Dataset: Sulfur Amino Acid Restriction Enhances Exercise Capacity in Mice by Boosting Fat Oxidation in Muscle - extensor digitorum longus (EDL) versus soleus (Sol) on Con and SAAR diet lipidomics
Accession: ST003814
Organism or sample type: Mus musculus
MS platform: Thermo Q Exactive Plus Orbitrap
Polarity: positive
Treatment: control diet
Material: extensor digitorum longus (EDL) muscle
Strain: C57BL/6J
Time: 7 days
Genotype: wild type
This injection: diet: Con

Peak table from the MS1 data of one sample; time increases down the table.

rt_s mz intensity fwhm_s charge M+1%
616 468.477 9.5e5 10 1 33
616 904.692 6.9e5 11 1 55
616 361.310 6.3e5 84 - -
616 270.279 6.0e5 10 1 18
616 440.446 5.8e5 10 1 28
616 482.493 4.3e5 11 1 38
616 407.388 4.2e5 13 1 27
616 558.370 3.1e5 8 1 43
616 857.537 2.4e5 34 - -
616 361.331 2.4e5 11 - -
617 332.294 1.5e6 8 1 26
617 494.493 1.2e6 10 1 34
617 532.355 1.1e6 8 1 32
617 560.386 6.4e5 8 1 51
617 447.380 6.1e5 11 1 29
617 576.381 4.7e5 8 1 31
617 524.504 3.6e5 16 1 33
617 679.635 2.7e5 11 1 60
617 425.398 2.6e5 13 - -
619 846.548 4.8e5 24 1 50
619 836.543 3.2e5 28 1 48
619 492.403 2.0e5 27 - -
620 860.666 8.7e5 10 1 51
620 898.580 2.7e5 28 1 60
620 350.302 2.6e5 8 - -
622 465.430 1.6e6 14 1 33
622 699.604 1.2e6 13 1 51
622 482.456 9.7e5 16 1 36
622 538.519 9.3e5 16 1 34
622 564.535 3.9e5 17 1 39
622 364.214 2.5e5 8 - -
622 786.708 2.3e5 13 - -
623 418.310 1.3e6 13 1 32
623 552.535 9.4e5 14 1 39
623 505.415 4.9e5 13 1 39
623 491.399 4.4e5 24 - -
623 382.310 4.2e5 8 1 35
623 566.550 3.7e5 16 1 42
623 764.543 3.1e5 23 1 42
623 798.708 3.0e5 11 1 69
623 772.692 3.0e5 11 1 46
623 610.488 2.5e5 8 - -
624 411.310 4.0e5 17 1 29
624 480.426 3.4e5 11 - -
624 370.331 2.4e5 11 - -
626 428.337 8.7e5 13 1 23
626 346.274 4.2e5 10 1 25
626 351.229 3.0e5 8 - -
626 433.292 3.0e5 13 1 26
626 676.304 2.8e5 39 - -
626 994.589 2.4e5 9 1 59
626 622.576 2.4e5 25 1 42
626 594.545 1.9e5 24 - -
627 816.640 9.4e5 11 1 46
627 715.634 3.5e5 10 1 47
627 557.339 2.6e5 10 1 36
629 305.245 7.8e5 9 1 18
629 856.533 4.5e5 31 - -
629 300.289 2.1e5 10 - -
629 261.221 1.9e5 11 - -
630 674.287 6.6e5 10 1 29
630 448.414 2.3e5 66 - -
632 286.224 2.4e5 10 - -
632 566.463 1.9e5 10 - -
632 784.291 1.9e5 8 1 58
633 568.191 5.2e5 10 1 38
633 371.294 2.6e5 139 - -
634 425.290 1.7e6 10 1 21
634 709.681 9.5e5 11 1 48
634 772.614 9.2e5 10 1 44
634 383.243 7.3e5 10 1 16
634 405.225 6.0e5 10 1 21
634 407.279 6.0e5 10 1 20
634 365.232 5.2e5 10 1 19
634 346.295 3.9e5 8 - -
634 782.771 2.5e5 38 - -
634 351.250 2.4e5 10 - -
634 306.276 2.2e5 11 - -
636 373.310 8.4e5 87 1 25
636 820.520 4.8e5 10 1 46
636 540.499 4.1e5 24 1 39
636 424.238 2.0e5 7 - -
636 409.403 1.9e5 11 - -
636 436.399 1.9e5 11 - -
637 779.470 5.8e5 10 1 46
637 341.160 3.2e5 10 - -
637 396.326 3.0e5 14 - -
637 259.169 2.4e5 14 - -
637 327.229 2.4e5 13 - -
637 523.472 2.4e5 20 - -
637 462.430 2.0e5 79 - -
639 816.755 5.0e5 10 1 58
639 692.298 4.2e5 14 1 34
640 473.281 1.3e6 8 1 33
640 828.755 1.0e6 11 1 62
640 560.386 7.0e5 10 1 36
640 751.632 5.8e5 11 1 50
640 546.371 5.3e5 10 1 32
640 477.466 3.7e5 10 1 34
640 574.402 3.3e5 8 1 38
640 572.386 2.5e5 7 - -
640 590.397 2.5e5 8 - -
640 313.216 2.4e5 11 - -
640 522.437 2.0e5 8 - -
640 787.702 1.9e5 14 - -
641 395.388 1.3e6 10 1 26
641 728.588 1.0e6 11 1 46
643 701.205 6.8e5 11 - -
643 500.431 5.4e5 14 1 24
643 305.247 3.3e5 44 - -
643 411.383 3.2e5 13 1 27
643 723.186 2.1e5 13 - -
643 367.335 1.9e5 14 - -
644 982.625 4.3e5 14 - -
644 703.200 3.8e5 13 - -
644 418.331 2.0e5 11 - -
646 298.310 4.0e5 10 - -
647 510.488 3.9e5 34 - -
647 800.495 2.1e5 10 1 54
648 341.305 1.2e6 10 1 22
648 359.315 1.0e6 10 1 18
648 346.310 3.8e5 11 - -
648 615.344 2.8e5 10 - -
648 983.628 2.7e5 14 1 37
648 349.211 2.4e5 13 - -
648 493.461 2.0e5 31 - -
650 547.403 1.2e6 10 1 31
650 684.562 9.6e5 10 1 40
650 561.418 9.2e5 10 1 37
650 363.252 8.5e5 24 1 21
650 591.429 4.3e5 10 1 46
650 462.358 3.6e5 15 - -
650 996.604 2.3e5 13 - -
650 293.283 2.1e5 15 - -
651 573.418 1.8e6 10 1 35
651 381.297 1.5e6 10 1 24
651 812.541 1.3e6 11 1 51
651 375.325 1.2e6 76 1 23
651 385.234 6.7e5 8 - -
651 570.382 5.0e5 10 1 36
651 519.371 3.9e5 10 1 42
651 556.366 3.2e5 8 - -
651 575.435 3.0e5 10 - -
651 714.279 2.9e5 10 - -
651 417.297 2.7e5 7 - -
651 563.397 2.3e5 7 - -
651 467.262 2.1e5 13 - -
651 698.286 2.1e5 10 - -
651 395.315 2.1e5 10 - -
651 524.467 1.9e5 17 - -
653 496.295 1.4e6 8 1 28
653 423.323 9.9e5 8 1 32
653 423.214 7.9e5 11 1 23
653 360.323 6.8e5 10 1 24
653 416.337 6.8e5 8 - -
653 674.287 5.9e5 32 1 33
653 468.228 5.7e5 8 1 27
653 397.307 5.1e5 10 1 25
653 365.302 4.9e5 13 - -
653 421.292 4.6e5 7 - -
653 301.211 4.4e5 11 - -
653 311.234 4.4e5 8 - -
653 255.210 4.1e5 15 - -
653 363.156 4.1e5 10 - -
653 739.575 3.8e5 11 1 37
653 395.292 3.5e5 10 - -
653 479.320 3.5e5 15 - -
653 365.266 3.2e5 8 - -
653 349.271 3.0e5 8 - -
653 705.639 2.8e5 11 - -
653 456.347 2.7e5 8 - -
653 658.293 2.4e5 28 - -
653 455.351 2.3e5 69 - -
653 433.292 2.2e5 10 - -
653 721.585 2.1e5 13 - -
653 490.210 1.9e5 6 - -
653 531.271 1.8e5 11 - -
654 792.576 1.5e6 10 1 42
654 377.341 8.1e5 69 1 27
654 483.271 6.6e5 13 - -
654 593.942 4.2e5 25 - -
654 339.325 4.1e5 53 - -
654 393.297 3.8e5 8 - -
654 405.333 3.6e5 8 - -
654 475.412 3.6e5 10 - -
654 526.316 3.3e5 10 1 39
654 425.341 3.3e5 65 1 36
654 718.617 3.2e5 15 - -
654 399.323 3.0e5 13 - -
654 321.240 3.0e5 10 - -
654 293.208 3.0e5 10 - -
654 407.313 2.9e5 10 - -
654 471.214 2.9e5 10 - -
654 266.172 2.7e5 10 - -
654 329.283 2.0e5 68 - -
654 317.284 2.0e5 66 - -
654 414.269 1.9e5 10 - -
655 860.541 1.6e6 7 1 47
655 315.232 1.2e6 10 1 24
655 443.220 9.6e5 8 1 23
